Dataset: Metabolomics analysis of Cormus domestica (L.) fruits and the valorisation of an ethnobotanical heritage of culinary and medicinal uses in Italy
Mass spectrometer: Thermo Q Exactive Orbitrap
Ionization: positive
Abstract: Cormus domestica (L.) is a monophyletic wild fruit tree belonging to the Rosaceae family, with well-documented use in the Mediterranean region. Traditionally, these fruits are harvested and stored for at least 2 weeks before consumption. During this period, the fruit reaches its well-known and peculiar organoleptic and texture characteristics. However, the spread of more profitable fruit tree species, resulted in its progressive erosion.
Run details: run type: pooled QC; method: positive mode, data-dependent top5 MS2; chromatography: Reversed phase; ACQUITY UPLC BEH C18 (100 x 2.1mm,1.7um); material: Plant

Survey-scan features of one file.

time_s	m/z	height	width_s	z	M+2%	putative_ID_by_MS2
598	581.3660	3.4e8	4	1	6	C30H54NaO9+
598	576.4103	1.7e8	4	1	7
598	532.3842	1.6e8	3	1	6
598	559.3835	5.7e7	4	1	-
598	515.3574	5.6e7	3	1	-
598	471.3312	4.3e7	4	1	-
598	277.1558	1.1e7	3	-	-
598	299.1689	1.1e7	3	2	-
598	597.3393	7.4e6	2	1	-
598	625.3921	2.5e8	3	1	8	C32H58NaO10+
598	669.4180	1.8e8	4	1	9	C34H62NaO11+
598	620.4364	1.6e8	3	1	8	C32H62NO10+
598	664.4624	1.2e8	3	1	8	C34H66NO11+
598	603.4096	4.8e7	3	1	8
598	647.4357	3.7e7	3	1	-
598	691.4622	2.4e7	3	1	11
598	329.2084	1.6e7	3	1	-
598	321.1820	9.1e6	3	2	-
598	343.1950	8.2e6	4	2	-
599	713.4442	1.2e8	3	1	10
599	708.4887	7.1e7	4	1	10
599	757.4703	6.5e7	3	1	13
599	390.2297	4.7e7	4	2	-
599	801.4964	3.7e7	4	1	12
599	752.5149	3.5e7	4	1	15
599	796.5410	1.9e7	4	1	-	C40H78NO14+
599	368.2166	1.6e7	3	2	-
599	845.5222	1.5e7	4	1	12
599	735.4884	1.3e7	3	1	-
599	387.7520	1.1e7	4	2	-
600	412.2428	5.4e7	4	2	-
600	434.2559	4.9e7	3	2	-
600	456.2690	3.7e7	3	2	-
600	431.7783	3.2e7	3	2	-
600	409.7651	2.7e7	4	2	-
600	453.7913	2.6e7	3	2	-
600	478.2821	2.1e7	3	2	-
600	475.8044	1.8e7	3	2	-
600	500.2952	1.2e7	3	2	-
600	840.5669	9.3e6	3	1	-
600	497.8175	9.1e6	3	2	-
600	360.3621	9.6e6	3	1	-	C25H46N [M]+
601	116.9858	5.7e7	15	-	-
602	495.3436	1.4e7	4	1	-
607	116.9858	5.7e7	18	-	-
607	333.2761	1.5e7	3	1	-
610	495.3442	3.2e7	3	1	5
613	228.2321	1.6e8	3	1	-
613	250.2140	1.3e8	3	1	-
615	300.2298	9.3e7	5	1	2
615	278.2478	4.2e7	5	1	2	C18H32NO+
617	477.3335	2.0e7	3	1	-
617	365.2659	8.2e6	7	1	-
617	90.9765	1.0e7	21	-	-
617	341.2659	7.4e6	5	1	-
618	388.3934	2.2e7	3	1	-
618	429.3182	9.6e6	6	1	4
618	385.2920	9.2e6	6	1	-
620	276.2297	5.3e8	3	1	1
620	254.2477	4.6e8	3	1	1	C16H32NO+
620	338.1999	1.6e7	3	-	-
621	104.1069	5.1e7	3	-	-	C5H14NO+
621	520.3393	3.2e7	3	1	-	LPC 18:2, C26H50NO7P [M+H]+
621	542.3212	2.1e7	3	-	-
621	279.6468	9.1e6	2	-	-
621	478.2924	9.8e6	3	-	-
622	242.2477	4.0e7	3	1	-
622	264.2297	3.4e7	3	1	-
622	333.2397	1.2e7	8	1	-
623	425.2870	1.7e7	3	1	-
623	367.2815	7.4e6	5	1	-
625	116.9858	5.9e7	10	-	-
625	297.2399	1.7e7	3	1	-
625	335.2553	1.3e7	4	1	-
625	341.2659	1.2e7	3	1	-
625	385.2920	1.1e7	3	1	-
626	90.9765	1.0e7	9	-	-
626	429.3182	8.0e6	4	1	-
627	242.2476	1.8e7	3	1	-
627	264.2296	1.7e7	2	1	-
628	337.2345	1.5e7	6	1	-
629	302.2452	9.3e8	3	1	2
629	280.2634	6.6e8	3	1	2	C18H34NO+
629	263.2367	3.3e7	3	1	7	C18H31O+
629	364.2154	2.2e7	2	1	-
629	559.5192	1.8e7	2	-	-	C36H67N2O2+
629	325.3209	1.7e7	3	1	-
629	370.2324	1.1e7	2	1	-
629	318.2190	1.0e7	4	1	-
629	581.5010	8.8e6	2	1	-
629	311.2553	8.9e6	6	1	-
630	399.3077	2.3e7	6	1	3
630	355.2815	2.2e7	5	1	2
631	496.3393	2.8e7	2	1	-	LPC 16:0, C24H50NO7P [M+H]+
631	518.3212	2.1e7	2	1	-	LPC 16:0, C24H50NO7P [M+Na]+
631	443.3338	1.8e7	6	1	3
631	487.3599	1.0e7	6	1	-
632	377.2658	1.4e7	3	-	-
632	454.2923	1.4e7	3	-	-	LPE 16:0, C21H44NO7P [M+H]+
633	290.2454	1.0e8	3	1	-
633	268.2635	7.8e7	3	1	-	C17H34NO+
633	337.2710	8.5e6	3	1	-
635	375.3229	1.0e7	3	-	-
636	377.2659	2.9e7	3	1	-
638	203.0525	5.4e7	373	-	-
638	439.3565	1.0e7	5	1	5
638	328.2607	8.5e6	4	1	-
639	278.2453	3.5e8	3	1	-
639	256.2633	3.3e8	3	1	-	Palmitamide, C16H33NO [M+H]+
639	90.9765	1.4e7	14	-	-
639	340.2155	8.8e6	4	-	-
640	335.2552	1.1e7	3	1	-
641	116.9857	6.2e7	14	-	-
641	353.2659	2.4e7	3	-	-
642	369.2969	1.2e7	5	1	-
642	413.3232	1.0e7	6	1	-
642	457.3494	9.0e6	6	1	-
644	304.2608	2.7e9	3	1	2
644	282.2789	2.4e9	3	1	2
644	563.5505	2.3e8	3	1	-	C36H71N2O2+
644	585.5323	1.4e8	3	1	7	C36H70N2NaO2+
644	366.2311	3.6e7	3	1	-
644	327.3364	2.7e7	3	1	-
644	372.2480	2.6e7	3	1	-
644	265.2522	2.2e7	3	1	-	C18H33O+
644	320.2345	1.2e7	4	1	7
644	390.1975	1.1e7	3	1	46
646	353.2660	5.0e7	3	1	-
646	292.2609	4.0e7	3	1	-
646	270.2790	3.9e7	3	1	-
648	325.2110	7.6e6	2	-	-
649	116.9857	6.2e7	3	-	-
649	379.2816	6.2e7	3	1	3
649	330.2764	1.6e7	3	1	-
650	87.0803	3.5e7	5	-	-	C5H11O+
651	408.3079	9.5e6	3	1	-
653	318.2765	1.5e7	3	1	-
656	74.0963	1.5e7	61	-	-
657	90.9765	1.9e7	17	-	-
657	494.5653	1.8e7	3	1	-	C34H72N+
658	647.5690	1.0e7	3	-	-
658	413.3021	8.6e6	5	1	-
660	306.2765	1.9e7	3	1	-
660	284.2946	1.4e7	3	1	-
662	413.2660	4.6e8	3	1	4
662	391.2843	1.8e8	3	1	-
662	803.5425	5.2e7	3	1	-
662	450.3572	3.3e7	3	1	-
662	436.3416	2.8e7	3	1	-
662	149.0230	2.7e7	3	1	-
662	332.2920	1.2e7	3	1	-
662	310.3101	1.1e7	3	-	-
662	429.2395	9.9e6	3	1	-
662	481.2532	9.6e6	3	1	-
662	464.3729	8.9e6	3	-	-
662	163.0387	7.8e6	3	-	-
663	393.2974	4.3e8	3	1	3
663	371.3156	1.3e8	3	1	3	Di(2-ethylhexyl) adipate, C22H42O4 [M+H]+
663	783.5739	4.2e7	3	1	15
663	763.6052	3.4e7	2	1	-
663	416.3730	1.9e7	3	1	-	C24H50NO4+
663	388.3418	1.7e7	3	1	-	C22H46NO4+
663	461.2844	7.7e6	2	-	-
664	522.5969	4.3e7	4	1	8	C36H76N+
664	116.9858	6.6e7	6	-	-
664	381.2973	1.3e7	3	1	-
667	471.2713	2.5e7	3	1	-
668	87.0804	4.3e7	6	-	-	C5H11O+
668	116.9858	7.3e7	4	-	-
670	550.6280	3.0e7	3	1	8
672	116.9858	7.3e7	6	-	-
672	87.0803	4.6e7	7	-	-	C5H11O+
674	205.0680	1.4e7	182	-	-
676	87.0804	5.0e7	9	-	-	C5H11O+
676	419.3148	8.8e6	7	1	-	C26H43O4+
677	441.2972	2.9e7	8	1	4
678	116.9858	7.3e7	4	-	-
679	360.3235	4.2e7	3	1	-
679	338.3414	1.8e7	3	1	-
683	116.9858	7.4e7	6	-	-
683	87.0804	4.9e7	4	-	-	C5H11O+
688	87.0803	4.9e7	4	-	-	C5H11O+
689	116.9857	8.1e7	8	-	-
689	449.3598	6.1e7	3	1	4
695	116.9857	8.2e7	4	-	-
695	87.0803	5.3e7	9	-	-	C5H11O+
695	469.3646	1.1e7	2	-	-
696	133.0344	4.7e7	52	-	-
696	90.9765	2.7e7	38	-	-
698	116.9857	8.5e7	4	-	-
698	87.0804	5.5e7	8	-	-	C5H11O+
700	90.9765	2.8e7	9	-	-
700	134.9962	1.1e7	60	-	-
702	133.0344	5.1e7	5	-	-
707	599.4275	8.9e6	3	1	-
709	133.0344	5.5e7	8	-	-
712	87.0803	5.2e7	8	-	-	C5H11O+
714	116.9857	8.8e7	6	-	-
714	149.0120	1.1e8	75	-	-
714	133.0344	5.9e7	6	-	-
715	90.9766	2.7e7	6	-	-
717	87.0804	5.4e7	8	-	-	C5H11O+
721	569.3814	1.5e8	4	1	7
721	547.3990	6.2e7	3	1	7
721	606.4722	8.6e6	3	1	-
722	497.3960	2.1e7	4	1	6
722	87.0804	4.4e7	6	-	-	C5H11O+
722	685.4349	1.1e7	3	1	-
724	149.0120	1.1e8	7	-	-
726	116.9857	8.9e7	10	-	-
726	133.0344	6.2e7	10	-	-
727	901.7244	2.7e7	13	1	-
728	116.9857	8.7e7	3	-	-
734	133.0344	6.9e7	10	-	-
736	116.9857	9.2e7	7	-	-
743	639.4951	9.8e6	3	1	-
744	116.9857	9.7e7	15	-	-
747	133.0344	8.0e7	15	-	-
747	90.9765	3.4e7	35	1	-
754	116.9857	9.6e7	6	-	-
754	87.0803	5.3e7	16	-	-	C5H11O+
754	226.9512	2.7e7	113	-	-
755	301.1408	1.2e7	128	-	-
756	133.0344	8.4e7	6	-	-
758	88.1119	1.3e7	140	-	-
759	553.4587	4.7e7	4	1	7
759	569.4325	9.8e6	4	1	8
760	615.4953	1.5e7	4	1	9
760	288.9216	7.9e6	107	-	-
763	90.9765	3.4e7	13	-	-
763	74.0963	2.4e7	124	-	-
763	102.1276	1.7e7	140	-	-	C6H16N+
763	158.9638	1.3e7	117	-	-
764	116.9858	1.0e8	7	-	-
766	90.9765	3.3e7	9	-	-
770	116.9857	1.0e8	6	-	-
770	87.0803	5.7e7	9	-	-	C5H11O+
775	133.0344	9.6e7	20	-	-
775	90.9765	3.2e7	11	-	-
775	165.0606	1.9e7	91	1	2
775	199.1302	1.2e7	81	1	-
779	133.0344	1.1e8	11	1	1
779	84.9595	3.8e7	15	-	-
779	134.0352	1.5e7	69	1	-
779	220.9342	9.3e6	114	-	-
781	101.0082	1.3e7	58	1	-
781	135.0320	1.9e7	69	-	-
784	149.0120	3.3e8	15	1	1
784	116.9857	3.0e8	11	1	1
784	84.9595	5.2e7	5	1	-
784	134.9963	3.4e7	16	1	-
784	181.0380	2.2e7	14	1	-
784	158.0122	2.1e7	14	1	-
784	103.0065	1.7e7	15	-	-
784	125.9860	1.7e7	11	-	-
784	177.0067	1.4e7	14	1	-
784	153.0048	8.4e6	16	-	-
784	166.9847	2.2e7	14	-	-
784	175.9849	2.1e7	15	1	-
784	270.9101	1.9e7	9	-	-
784	167.0225	1.3e7	14	1	-
784	617.5109	1.2e7	5	1	9
784	272.9069	1.2e7	9	1	63
784	302.9363	1.1e7	9	1	57
784	163.9873	9.4e6	119	-	-
784	168.9800	7.9e6	14	-	-
785	326.9028	1.3e7	8	1	-
785	153.9482	8.4e6	11	-	-
785	200.9733	7.4e6	10	-	-
786	172.9785	3.1e8	5	1	58
786	176.9742	1.2e8	11	1	3
786	181.9787	3.6e7	11	1	56
786	328.8996	1.5e7	8	1	77
786	185.9744	1.4e7	11	-	-
786	143.9502	9.5e6	11	1	23
787	140.9523	1.2e8	11	1	57
787	84.9595	5.0e7	5	-	-
787	144.9480	4.3e7	11	1	3
787	149.9526	2.4e7	11	1	56
787	101.0960	3.0e7	140	-	-	C6H13O+
787	643.5265	8.1e6	4	1	9
787	129.9795	8.0e6	15	-	-
788	164.9843	5.9e7	21	1	-
788	118.9789	2.8e7	25	1	65
788	151.0050	2.0e7	21	-	-
789	87.0803	6.5e7	23	1	-	C5H11O+
789	132.9581	2.5e7	23	1	-
789	153.0699	1.6e7	7	1	-
789	173.9847	1.4e7	22	-	-
789	139.0543	1.1e7	13	-	-
789	141.9584	9.7e6	26	-	-
790	125.9861	1.0e7	5	-	-
792	75.0439	1.4e7	169	-	-
794	87.0804	5.1e7	5	-	-	C5H11O+
794	73.0647	9.6e6	16	1	-
796	126.9813	8.6e7	8	1	45
796	171.9789	3.1e7	9	-	-
796	135.9817	2.7e7	9	1	42
796	139.9527	1.5e7	9	-	-
796	173.9771	1.4e7	8	-	-
796	144.9820	1.4e7	9	1	46
796	94.9550	9.4e6	8	-	-
802	136.9894	8.4e6	18	-	-
802	125.0388	7.7e6	25	-	-
803	196.0027	9.5e6	15	1	-
808	163.9765	2.4e7	34	1	1
808	173.0286	2.2e7	25	1	8
813	141.9584	7.8e6	6	1	-
826	121.9660	7.9e6	6	-	-
